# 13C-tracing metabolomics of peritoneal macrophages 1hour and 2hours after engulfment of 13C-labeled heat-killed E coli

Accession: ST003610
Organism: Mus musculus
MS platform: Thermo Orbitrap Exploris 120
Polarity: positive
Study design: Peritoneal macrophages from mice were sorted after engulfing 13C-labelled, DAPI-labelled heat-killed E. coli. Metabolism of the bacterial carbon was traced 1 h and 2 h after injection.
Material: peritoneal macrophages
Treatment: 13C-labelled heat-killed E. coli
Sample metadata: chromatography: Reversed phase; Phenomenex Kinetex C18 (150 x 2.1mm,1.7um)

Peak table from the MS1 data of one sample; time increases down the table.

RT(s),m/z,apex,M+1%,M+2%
4,131.974,3.1e5,-,-
4,89.008,1.3e5,-,-
4,159.969,5.2e5,-,-
4,98.014,2.8e5,-,-
4,81.521,9.3e5,-,-
4,154.990,4.9e5,-,-
4,77.999,2.4e5,-,-
4,68.994,1.5e5,-,-
5,111.020,1.0e6,-,-
5,202.078,7.7e5,-,-
5,195.993,2.1e5,-,-
6,101.011,4.6e4,-,-
6,90.527,5.2e4,-,-
6,112.520,4.1e4,-,-
6,182.985,1.0e6,-,-
6,202.078,8.2e5,-,-
7,159.969,4.7e5,-,-
8,81.521,9.0e5,-,-
8,112.018,5.6e5,-,-
8,68.994,1.1e5,-,-
9,139.988,4.8e4,-,-
9,102.536,4.6e4,-,-
9,181.996,8.6e4,-,-
9,112.520,6.1e4,-,-
10,100.510,9.3e5,-,-
10,186.956,5.1e5,-,-
10,159.969,4.7e5,-,-
10,101.011,5.9e4,-,-
10,176.972,3.6e5,-,-
10,97.515,3.4e5,-,-
11,202.078,7.8e5,-,-
12,186.956,5.7e5,-,-
12,91.505,1.8e5,-,-
12,154.990,4.6e5,-,-
12,90.507,5.4e5,-,-
13,143.959,6.9e4,-,-
13,112.519,4.8e4,-,-
13,100.014,1.6e5,-,-
13,89.508,5.2e4,-,-
13,81.521,9.1e5,-,-
13,77.999,2.1e5,-,-
13,133.975,4.2e4,-,-
14,113.964,9.0e5,-,-
14,158.003,3.4e5,-,-
14,131.974,2.7e5,-,-
14,101.012,6.0e4,-,-
14,154.990,4.4e5,-,-
14,112.018,6.1e5,-,-
15,159.969,4.4e5,-,-
15,68.993,1.1e5,-,-
15,113.964,8.8e5,-,-
15,186.981,1.7e5,6,-
16,202.078,8.0e5,-,-
16,78.999,5.6e4,-,-
16,109.515,4.2e4,-,-
17,111.522,1.4e5,-,-
17,101.012,5.2e4,-,-
17,81.521,8.9e5,-,-
17,186.956,7.3e5,-,-
17,112.018,5.9e5,-,-
17,158.003,3.3e5,-,-
17,161.970,8.5e4,-,-
18,154.990,4.4e5,-,-
18,112.520,5.9e4,-,-
18,259.894,4.1e4,-,-
19,101.012,6.3e4,-,-
19,149.956,9.4e4,-,-
19,112.520,4.7e4,-,-
19,97.515,3.5e5,-,-
19,88.004,4.3e4,-,-
20,186.956,7.5e5,-,-
20,182.985,9.8e5,-,-
20,146.961,6.8e4,-,-
20,140.996,6.7e4,-,-
21,101.011,5.8e4,-,-
21,303.884,8.7e4,-,-
21,113.964,8.4e5,-,-
21,90.507,4.6e5,-,-
21,159.969,4.5e5,-,-
21,282.910,6.7e4,-,-
21,254.949,4.3e4,-,-
22,202.078,8.1e5,-,-
22,128.951,1.9e5,-,-
22,81.521,8.9e5,-,-
23,141.959,1.0e6,-,-
23,182.985,9.6e5,-,-
23,77.999,1.8e5,-,-
23,112.520,4.5e4,-,-
23,195.993,2.1e5,-,-
24,113.964,8.3e5,-,-
24,241.884,5.2e4,-,-
24,102.509,4.4e4,-,-
24,112.520,4.6e4,-,-
24,100.510,8.0e5,-,-
24,187.960,3.9e4,-,-
24,219.019,5.9e4,-,-
25,202.078,8.1e5,-,-
25,158.964,4.4e4,-,-
25,227.983,4.0e4,-,-
26,176.972,5.8e5,-,-
